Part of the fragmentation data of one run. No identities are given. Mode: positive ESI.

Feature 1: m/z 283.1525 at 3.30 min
85.0273 41
95.0491 48
99.0459 33
109.1029 56
121.1031 52
123.0778 50
127.0011 37
135.1086 43
155.1089 62
161.0976 42
165.0859 36
169.0867 39
177.0865 58
183.1398 44
189.0979 35
189.1307 48
191.0712 43
191.1014 53
199.1371 32
201.9777 57
207.0893 41
207.1293 39
217.0910 32
223.1337 46
225.0922 34
225.1250 70
231.1359 100
243.2373 39
253.1058 48
261.0343 42
263.0939 57
264.1684 37
265.1098 52
265.1810 63
267.1593 92
279.0544 33

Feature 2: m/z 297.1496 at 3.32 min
91.0512 21
99.0493 38
107.0487 22
125.0973 31
127.1064 33
132.0757 26
133.0682 100
135.0485 23
141.0910 26
149.0564 26
159.0829 29
161.1052 23
161.1304 34
165.0884 22
167.1047 22
177.0548 29
177.0944 26
178.0958 26
181.1196 26
183.0806 22
183.1048 23
185.0764 22
187.1402 26
191.1088 42
191.1481 22
197.1280 21
199.0081 30
215.0806 28
215.1476 21
235.0541 23
237.0853 32
240.1609 21
263.0262 22
266.0655 25
281.1371 21
295.1629 31

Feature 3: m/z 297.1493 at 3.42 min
95.0517 61
100.9164 41
111.0436 62
121.0353 41
121.1059 38
124.8729 40
125.1107 57
137.0915 40
141.0911 33
143.0863 43
159.1256 34
171.1142 36
179.1427 35
183.0860 42
196.0967 35
201.1039 37
201.1592 35
211.0762 37
215.1389 35
223.0746 49
223.1683 38
237.0910 65
238.0949 73
250.1468 35
250.2002 43
251.1021 35
261.1394 35
261.1839 77
270.9615 41
278.1506 34
279.1360 78
279.1927 39
283.1172 35
283.1515 48
295.1708 41
297.1520 100

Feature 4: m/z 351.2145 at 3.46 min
99.0439 13
105.0721 14
113.0447 13
124.0456 14
125.0951 13
127.0762 12
131.0838 12
137.0961 13
145.1002 12
165.0899 19
166.0758 15
171.0985 13
173.1380 12
173.1589 12
177.0918 13
181.0500 16
188.1395 14
192.0699 12
193.1210 15
201.1675 13
203.1433 12
213.1636 18
221.0897 14
231.0876 14
238.0627 12
242.1440 16
253.0666 13
279.1706 14
317.2181 15
333.2030 27
334.1234 13
334.2127 19
336.1760 12
341.1159 19
349.1792 21
351.2117 100

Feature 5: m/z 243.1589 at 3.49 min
99.0805 49
119.0836 46
125.0951 90
129.0976 58
143.1072 69
149.0928 73
157.8642 43
162.8408 64
163.1225 37
167.1098 47
173.1328 31
181.1250 42
188.8191 16
191.1124 58
191.1358 50
192.0617 60
197.1503 42
207.0950 50
207.1351 42
209.0823 49
209.1577 100
223.0894 58
224.1418 55
225.0713 40
225.1420 78
227.1248 53
227.1312 26
227.1638 38
235.1181 32
243.1571 30

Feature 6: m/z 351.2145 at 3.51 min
81.0119 9
94.0652 9
109.0677 8
113.1335 9
114.0934 12
117.0898 7
149.0928 10
167.0765 9
173.1302 9
175.1080 10
182.0894 7
184.0745 8
190.0805 9
199.0586 8
205.1230 8
215.1506 9
223.1429 10
227.1578 9
235.0945 15
244.1466 8
249.0758 7
251.1287 8
262.1565 11
274.3226 12
281.1805 11
297.1754 9
311.2339 9
313.1588 12
315.1883 9
331.2193 9
333.2557 10
333.2956 8
341.6950 10
349.1653 10
349.1945 7
351.2138 100

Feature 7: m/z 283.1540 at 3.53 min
85.0621 32
99.0816 39
100.0496 40
100.0834 38
107.0848 37
110.0655 36
112.0746 43
121.0966 34
128.1215 38
141.0911 38
145.1003 33
155.0694 35
161.0851 38
183.0978 70
187.1118 38
191.1070 47
200.0668 36
205.1215 78
219.1816 46
223.1351 52
224.1402 40
225.1161 41
226.8883 32
231.1330 47
235.0512 33
240.1223 46
243.1351 32
247.1344 76
249.1444 75
261.0826 54
264.0913 32
265.1447 100
266.1780 35
267.1528 32
267.1790 38
281.2372 35

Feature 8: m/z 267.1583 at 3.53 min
85.0273 29
95.0492 35
98.9748 23
105.0314 43
109.0646 26
111.0772 27
141.0864 29
152.0836 26
161.0876 26
165.0936 34
165.1243 20
167.1111 39
175.0739 18
177.1236 31
178.0986 51
189.1226 28
195.0987 24
209.1197 34
210.0954 30
214.0702 33
230.1337 33
231.0545 18
231.1451 24
232.1647 29
237.0884 28
246.1074 42
248.1293 30
249.1480 35
249.2045 27
250.1091 17
251.1603 28
267.1557 100

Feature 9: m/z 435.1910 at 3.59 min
93.0459 7
97.0637 6
99.9760 7
107.0494 15
121.0381 26
123.0778 5
127.0751 5
133.0629 13
137.1031 6
147.1211 6
148.9861 5
177.0892 8
184.0745 6
191.1049 9
221.1016 5
226.1343 5
241.1491 6
249.1102 9
260.1551 5
267.1399 6
272.0227 5
306.1417 6
363.1888 6
371.2226 6
397.3121 5
399.2018 9
399.2425 11
399.2935 8
401.2127 8
401.2461 7
405.1484 5
415.2256 10
417.1770 22
418.1843 10
418.2367 7
435.1925 100

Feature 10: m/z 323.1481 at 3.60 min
99.0459 22
101.0593 23
107.0868 18
109.0640 28
115.0573 28
115.0744 22
121.0375 17
139.0700 25
153.0535 20
157.0810 18
159.1131 26
161.1229 17
169.0842 16
171.0960 20
177.0892 22
183.0968 17
183.1344 23
191.1097 17
207.1037 17
212.0767 21
216.1782 23
224.1031 20
227.1279 22
244.0782 28
247.1470 16
264.1171 21
281.0805 18
287.2261 26
289.1893 50
302.2101 17
305.1200 17
307.1477 19
307.1871 41
307.2192 20
313.1658 19
323.1488 100

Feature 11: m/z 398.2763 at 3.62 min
103.0729 77
113.0236 79
127.0773 69
130.0525 93
130.0910 70
147.1018 75
161.1329 65
167.1432 73
173.0988 82
181.0554 70
183.1001 100
191.0981 77
193.1265 65
216.1401 63
217.1303 93
218.0733 65
235.1516 61
257.0286 63
279.1411 76
283.1605 61
311.1707 64
319.1356 81
343.1479 74
347.1831 67
347.2161 81
361.1721 93
363.2643 81
365.1860 68
365.2092 75
369.0959 69
379.1621 93
380.2738 98
382.2768 71
387.1193 76
390.2076 90
396.2269 64

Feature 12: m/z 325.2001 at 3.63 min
95.0510 49
99.0499 36
99.0795 39
103.0786 42
123.0777 40
126.0998 42
133.0966 35
153.0941 39
181.0901 57
183.1101 50
187.1157 48
189.1200 42
197.1168 43
201.1197 45
209.1210 54
210.0347 36
213.1258 55
215.1446 45
225.1219 39
227.1577 36
239.1281 59
245.0574 55
249.1605 63
251.1569 42
259.1619 46
280.1612 36
281.1804 40
285.2762 48
289.1360 37
289.1765 37
290.1848 43
291.2043 50
292.1590 36
306.2007 83
307.2034 42
325.1960 100

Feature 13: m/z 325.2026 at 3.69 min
107.0497 100
107.0847 34
122.0588 35
123.0799 35
127.0795 41
131.0451 58
133.0542 54
135.1132 35
140.1057 41
149.1340 52
165.1012 50
170.1067 39
203.1206 36
205.1172 33
214.1387 37
217.1085 35
223.1399 39
223.1696 32
233.1834 37
237.0913 40
247.1781 43
249.1635 34
251.1999 56
251.2451 35
270.2190 41
271.1806 42
274.1513 34
283.2040 32
291.1609 39
292.1590 37
307.1688 72
308.1707 51
308.2250 53
309.2014 37
313.1234 37
317.1110 32

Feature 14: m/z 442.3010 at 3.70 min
93.0710 49
103.0771 67
107.0826 53
117.0704 56
124.0832 58
133.0989 53
137.0938 50
145.0643 55
147.1109 53
151.0702 50
173.1171 63
176.0562 60
183.1010 100
184.0690 56
189.1080 55
193.0078 49
197.0759 72
199.0809 51
217.1056 61
233.0772 99
265.1453 55
266.2113 55
272.1767 65
289.1698 56
310.0880 80
348.6641 53
349.2657 56
375.0893 51
381.1892 53
407.2034 66
409.2220 49
423.2355 62
425.2180 82
440.2678 81
440.2844 78
442.3034 71

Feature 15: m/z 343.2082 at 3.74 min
100.0496 58
101.0603 55
111.0772 58
121.0988 100
127.1133 92
140.1436 63
143.0756 60
145.1004 57
153.0905 72
154.1179 55
155.1041 55
159.1264 56
163.0780 87
166.0893 55
166.1426 53
171.1006 60
181.8589 54
183.0942 97
208.1407 64
212.1202 58
219.1758 61
224.0854 53
231.1800 59
233.1807 54
245.1479 53
251.0564 58
263.1651 54
264.1044 53
273.1855 58
289.1828 79
291.2019 72
306.1941 59
307.1898 76
309.2098 82
321.1206 53
327.2049 63

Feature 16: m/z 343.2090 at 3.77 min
80.0486 35
97.0637 36
99.0796 44
102.0619 48
105.0375 38
111.0856 36
123.0793 69
125.1152 38
137.0589 40
140.1176 36
143.1105 35
145.1051 54
153.0854 36
154.1252 40
155.0768 53
167.0661 39
169.1281 38
171.1012 44
177.0981 38
180.9913 38
181.0555 41
182.0787 37
189.1307 36
205.1600 42
210.1559 40
224.1270 36
227.1353 42
239.1252 36
259.1525 36
273.1841 36
309.1718 37
309.2021 59
324.1798 70
327.1813 100
327.2169 37
328.1837 41

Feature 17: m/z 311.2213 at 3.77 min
81.0370 54
83.9019 50
85.0640 40
89.0272 38
93.0653 39
113.0596 46
115.0403 50
123.0800 48
133.1059 46
139.0349 43
151.0386 39
151.1094 40
153.0879 51
158.9953 46
163.0083 41
167.1022 45
171.1168 42
173.0986 47
173.1276 50
175.1484 42
184.0718 48
184.1042 55
185.1252 44
193.1598 47
195.1320 44
211.1613 44
227.1249 47
233.1836 41
259.2005 44
267.1562 41
275.1299 42
275.2052 73
276.2390 41
293.1386 70
293.2175 100
295.1357 42

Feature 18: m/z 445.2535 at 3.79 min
85.0658 46
107.1012 43
123.0829 52
133.1013 67
137.0985 74
140.1058 46
153.1273 46
154.1227 49
158.0791 46
165.0502 50
175.0765 47
181.1197 70
205.1230 44
209.1168 44
227.1402 48
227.1698 43
241.0688 49
245.1352 49
245.1545 54
251.1581 54
257.1530 73
264.1268 49
275.1299 83
281.1505 43
375.2459 58
377.2641 51
380.1617 52
391.2491 70
393.2038 48
393.2697 50
402.2451 100
403.2557 59
411.2065 76
411.2712 46
428.2626 61
445.2527 70

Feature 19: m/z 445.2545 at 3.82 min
99.0460 64
109.0667 89
123.0779 69
125.0919 78
137.0595 54
143.1177 57
144.1083 56
153.0872 79
165.0911 75
173.1408 57
177.0946 57
181.1225 56
197.1338 60
205.1216 100
211.1803 56
214.1401 57
223.1353 69
237.1528 55
247.1471 72
259.1206 59
311.2185 54
313.2328 63
319.2105 70
324.0984 56
373.2375 63
375.2566 83
390.2355 57
393.2673 66
402.2681 67
409.1703 54
410.2261 57
411.2411 58
413.2142 78
427.2468 57
429.2801 71
443.1945 59

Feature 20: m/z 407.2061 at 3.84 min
93.0692 37
99.0400 28
109.0688 29
109.1041 36
113.0490 27
131.0862 27
133.0990 51
149.0953 31
161.0952 28
175.1134 31
186.0840 44
195.0682 28
207.1381 29
209.0450 27
224.0943 36
227.1280 63
227.1549 31
229.1186 34
245.1385 35
247.0877 33
248.1199 28
251.1269 57
253.1300 39
280.1249 28
293.1319 32
303.1786 33
304.2110 31
337.2013 30
360.1909 35
369.1726 29
373.1952 51
376.2379 29
387.2136 29
389.2425 28
391.3004 30
407.2051 100

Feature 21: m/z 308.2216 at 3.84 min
85.1007 34
95.0860 25
99.0460 32
109.1041 35
119.0881 29
137.0962 29
143.0721 31
145.0573 31
147.1177 37
156.0711 33
161.1331 30
165.0528 29
165.1524 35
174.9608 29
183.1022 28
183.1479 28
191.1428 30
208.1493 28
217.1439 31
220.1126 34
224.1211 26
226.1524 37
227.0711 32
231.1391 31
234.1226 33
245.1697 26
247.1564 33
249.1481 28
251.1225 26
252.1568 26
256.0672 30
288.7916 30
289.1734 28
290.2117 47
292.2238 36
308.2184 100

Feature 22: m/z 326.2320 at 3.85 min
76.0361 44
93.0733 40
95.0860 44
111.0457 52
111.0802 69
123.0778 42
125.1031 46
135.1036 44
145.0979 47
147.1155 48
148.1210 42
157.1059 40
161.1305 44
165.0885 46
172.0803 41
174.1335 42
197.1280 42
215.1810 77
222.1463 59
233.1915 44
240.1572 98
242.1719 40
249.1417 44
254.1715 44
262.0921 42
267.1556 40
272.1670 46
273.1870 42
291.1966 65
293.1788 50
299.1903 41
308.2233 63
309.1661 41
309.2451 44
324.2100 46
326.2281 100

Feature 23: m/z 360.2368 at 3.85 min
85.0291 48
85.0658 55
95.0821 52
105.0287 51
109.0625 52
113.8472 54
125.0618 57
125.0949 49
127.0392 66
131.0861 45
141.0869 57
149.0890 53
156.0661 49
163.0734 58
167.1073 100
173.0883 73
175.1317 58
181.1651 73
183.1004 79
192.1361 47
193.0962 60
206.1235 47
223.1340 52
231.1765 45
251.1255 52
251.1633 51
270.0917 58
279.1978 50
296.1003 45
307.2139 68
313.1555 50
323.1970 47
326.2562 47
327.2137 49
344.1245 48
358.2168 57

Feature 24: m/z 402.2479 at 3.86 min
93.0721 63
129.0592 34
137.1310 29
151.1192 33
157.0823 31
158.0566 27
161.1052 29
165.0883 33
170.1197 26
171.1142 28
179.0735 27
192.1003 28
192.1334 28
199.0950 29
221.1371 27
226.0267 34
233.1137 29
247.1750 30
247.9351 32
249.1511 47
275.0837 30
277.0820 29
291.1644 33
301.1163 27
313.7113 27
331.3785 27
339.1569 28
349.2039 100
365.1975 29
367.2047 32
368.1724 27
382.1448 34
383.1973 32
385.1866 27
385.2150 32
400.6792 31

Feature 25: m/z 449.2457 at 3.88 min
84.0895 26
99.0440 26
111.0824 29
111.0960 29
113.0596 27
117.0898 28
125.0974 27
139.0537 39
139.0775 31
153.0855 25
167.0688 26
169.0883 38
171.1026 29
185.0765 26
189.1195 28
207.1438 26
225.1102 28
227.1285 96
237.1181 57
243.0824 32
245.1367 100
259.1589 28
269.0637 26
305.1825 30
312.1676 29
319.1962 27
387.1422 26
394.0656 27
395.2094 26
395.2565 27
411.2187 28
413.2166 37
431.2256 100
432.2299 31
447.2046 27
449.2473 59

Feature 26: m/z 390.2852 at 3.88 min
99.0460 39
149.1268 42
150.0313 39
151.0777 41
157.0486 45
165.0911 34
167.0354 36
167.1082 38
175.0765 44
179.1055 62
182.1592 35
199.0951 38
228.0876 38
228.1261 44
233.0804 38
235.1670 35
257.0352 37
261.1854 41
261.2240 38
267.1205 35
273.0730 39
279.2421 41
285.1479 36
297.1069 35
308.2567 44
309.1704 48
336.2527 63
343.2261 38
347.1478 36
354.2604 100
357.2578 35
361.1233 38
370.0898 40
381.1158 48
385.1391 40
388.2665 66

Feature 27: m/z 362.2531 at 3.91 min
111.0793 56
112.8673 44
113.1010 51
121.1010 58
127.0729 45
151.1120 80
156.1059 49
159.0781 52
163.0734 55
163.1068 73
167.0702 77
179.0697 51
189.0570 53
193.0853 50
199.1036 48
206.2036 54
209.0738 53
213.1115 47
229.0916 52
242.1381 48
245.1429 49
254.1781 100
269.1518 48
277.1187 44
281.1707 49
301.1123 56
303.1901 65
311.2306 52
325.0869 44
325.1479 52
325.2052 54
329.1037 82
333.1361 65
347.1813 71
353.0957 48
353.1465 53

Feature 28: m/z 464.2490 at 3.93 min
95.0492 33
95.0879 35
99.0104 33
106.0403 35
109.0999 34
111.0520 33
111.0793 42
115.1021 36
125.0574 34
133.0852 38
139.0761 85
151.0728 42
167.1074 40
171.0997 34
183.1046 41
189.1128 57
213.0795 39
217.0983 36
217.1321 47
224.1382 34
227.1292 50
245.1379 48
283.1105 33
349.1433 33
349.1731 37
356.1915 37
381.6982 36
383.2026 33
391.2649 52
411.2009 42
425.2217 39
429.2167 100
431.2623 37
446.2798 37
447.2495 85
461.2144 35

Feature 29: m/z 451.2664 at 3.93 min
83.0850 17
88.8791 18
123.0470 13
142.0893 14
151.0472 14
153.0560 15
153.0928 14
163.1505 19
170.1241 15
175.0976 18
199.1428 14
207.0665 13
211.0704 15
215.1040 16
217.0970 15
231.1373 13
251.1205 23
262.1340 13
263.1284 13
265.1552 13
281.1362 13
295.3517 20
303.0796 15
337.1939 14
342.2171 18
357.2052 15
383.1559 15
393.2216 14
398.2320 16
411.0558 13
431.2359 13
433.2570 17
449.2502 37
449.3054 13
449.3522 13
451.2659 100

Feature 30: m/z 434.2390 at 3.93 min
95.0918 34
99.0836 40
123.0756 31
125.0618 31
125.0974 35
127.1087 29
138.0615 34
149.0953 36
151.1070 36
157.0984 31
161.1381 31
165.0541 41
166.0554 34
167.0706 56
171.0960 31
173.0614 34
181.0512 30
209.1456 31
213.1130 43
221.1845 32
225.0684 36
231.1230 44
242.1058 34
263.1263 35
265.1100 34
275.1299 38
293.2203 30
331.1931 30
353.1740 31
356.1277 37
379.2127 30
399.2034 100
411.1364 35
415.2730 30
417.2145 43
417.2575 37

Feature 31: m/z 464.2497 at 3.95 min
99.0439 26
102.0659 26
131.0883 25
140.0869 25
147.0873 29
162.0629 24
177.0891 29
181.1303 33
205.1257 24
209.1426 30
215.1213 28
223.1814 29
227.1250 100
229.0913 24
229.1455 27
235.1760 26
237.1433 31
245.1411 46
275.1198 24
287.1282 26
293.1350 31
310.2386 35
313.1762 26
339.1457 24
351.1853 31
365.7008 31
382.7083 26
393.2252 33
411.2691 27
423.2846 42
429.2103 39
432.2264 26
433.2152 29
434.2668 28
445.3141 24
453.2863 29

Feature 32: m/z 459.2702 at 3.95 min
100.1131 40
109.0624 39
109.0977 44
127.0795 50
154.1231 48
167.0738 41
167.1175 38
171.1193 48
171.1505 43
179.1479 40
181.0844 48
189.1169 46
190.0996 51
199.0991 46
227.1727 50
245.1449 41
246.1353 48
247.1406 42
253.1424 43
259.1491 43
291.1168 50
309.2135 38
310.1895 38
335.1743 47
345.2722 42
369.2104 41
377.1712 42
416.2624 100
417.2639 78
423.1701 42
423.2110 53
423.2459 63
425.2075 46
425.2552 57
441.2125 43
457.2173 65

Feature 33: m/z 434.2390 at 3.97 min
80.0521 48
89.0572 42
121.0287 51
126.0641 46
149.0952 42
153.0853 41
156.1082 44
163.0742 43
167.0738 45
183.1020 41
213.1055 42
217.1437 52
217.1671 47
227.1281 77
229.1425 47
230.1094 46
234.1041 41
238.1025 47
245.1401 100
246.1446 76
247.1687 50
258.1101 45
267.1527 47
287.1552 44
289.1055 48
311.6793 52
335.2653 54
339.1860 51
383.1185 45
397.1587 41
399.2020 89
400.2017 69
404.6641 45
415.1403 41
417.2478 58
432.2338 81

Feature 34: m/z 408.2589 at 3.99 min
96.0187 9
123.0447 17
123.0778 11
126.0686 9
143.1090 10
151.0728 11
161.0961 9
175.0979 16
181.1199 9
189.1163 17
190.1162 9
191.1097 10
196.9327 9
199.0951 10
203.1288 12
213.1115 12
217.1425 42
219.1521 10
226.0895 9
229.7509 9
231.1215 29
245.1386 29
246.1433 15
281.1693 10
289.1801 10
317.2280 9
355.2121 25
356.2185 16
361.1383 9
371.2124 9
373.2230 100
374.2221 18
388.2059 14
389.2271 11
391.1902 11
391.2279 17

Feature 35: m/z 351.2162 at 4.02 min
83.0247 23
95.0472 17
113.0595 17
133.1012 30
137.1031 23
143.1208 19
144.0963 21
150.0239 26
155.1015 18
159.1155 20
167.0764 23
173.1354 20
184.0771 23
185.0845 20
191.1097 19
202.9904 24
209.1139 27
230.1608 19
233.1531 18
240.1376 21
285.2350 23
287.0845 21
287.1624 17
289.7990 18
294.1804 20
296.7129 20
316.1878 17
317.1765 23
326.8237 24
332.1943 21
333.1685 18
333.2048 26
335.1855 21
335.2181 22
345.2982 19
351.2146 100

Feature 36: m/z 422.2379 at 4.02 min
93.0691 44
110.0696 38
111.1190 39
115.1213 43
121.0659 38
125.0640 34
149.0952 46
151.0703 34
171.1038 35
183.0994 47
189.1088 65
199.0983 39
213.1072 41
214.0992 43
217.1021 46
217.1433 72
223.1934 37
227.1248 58
235.1639 35
243.1190 65
244.1237 68
247.1525 36
251.0877 38
255.1073 35
262.9843 41
265.1389 41
269.1842 41
287.2361 35
359.1539 36
367.2087 37
367.2560 35
378.8100 35
385.2223 52
387.2025 100
403.2990 40
405.2289 58

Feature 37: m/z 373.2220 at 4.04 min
95.0841 43
107.0852 53
111.0416 53
133.0668 50
133.1058 45
137.0985 52
141.0935 61
163.1098 70
165.0936 70
167.1048 49
181.1223 58
189.1089 50
213.1550 45
224.0942 62
234.1803 46
236.0671 53
263.2133 50
264.1624 51
267.1529 48
268.1122 46
275.1662 50
293.2169 46
301.2122 53
306.0930 60
313.1236 52
315.1813 56
337.1926 47
339.1985 48
339.2511 55
355.2517 50
356.2102 46
357.2277 56
358.1413 47
359.1841 46
371.1728 60
373.2172 100

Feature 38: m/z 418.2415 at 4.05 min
90.0580 70
97.0647 56
103.0584 67
108.0641 61
113.0948 63
123.0835 70
127.1100 54
129.1112 58
155.1114 77
167.0734 62
175.0739 62
175.0975 54
178.0508 62
181.0486 100
188.1423 61
191.0702 93
191.1052 64
205.0901 81
214.1138 67
220.1096 58
221.0544 55
227.1289 79
229.1546 54
245.1011 60
265.1455 62
267.0425 63
287.1284 57
305.1894 56
342.0589 62
365.2406 55
385.2160 79
398.2319 75
401.1552 66
403.2260 62
416.2267 69
416.3079 64

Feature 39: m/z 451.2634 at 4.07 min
133.0849 32
139.1126 30
140.0659 44
144.1154 53
167.1013 34
186.1192 30
189.1636 30
193.1295 37
207.0694 30
214.1110 30
215.1252 30
217.1422 31
224.1181 31
227.1298 45
231.1361 35
251.1572 30
259.1206 31
262.2017 42
279.1276 51
282.1013 32
296.1962 31
313.2011 50
328.9189 36
335.1783 42
337.1027 30
389.1994 35
397.2339 40
398.2400 31
399.2385 47
415.2406 48
433.2554 53
435.2343 36
435.2744 30
449.2173 45
449.2584 100
451.2697 65

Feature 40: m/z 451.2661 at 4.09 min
80.0522 33
110.1050 29
121.1009 33
123.0769 30
126.1177 36
127.1154 37
135.0809 33
143.1219 31
149.0918 31
151.1128 31
155.1089 31
165.0877 31
169.1281 33
189.1236 33
192.0865 34
195.0708 37
201.1225 51
213.1172 36
222.0633 30
227.1338 31
232.1404 29
243.1691 33
279.1682 34
289.1637 32
335.1798 56
349.2064 37
369.2220 29
384.1020 31
393.2333 29
415.2376 41
417.2254 49
433.2523 59
434.2587 31
444.2368 34
449.2529 71
451.2633 100

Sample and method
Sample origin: Homo sapiens
Mass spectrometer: maXis
This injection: material: skin swab, Face; method: C18 positive ESI, maXis Q-TOF; time: week 9; treatment: personal products resumed; clinical group: healthy
Data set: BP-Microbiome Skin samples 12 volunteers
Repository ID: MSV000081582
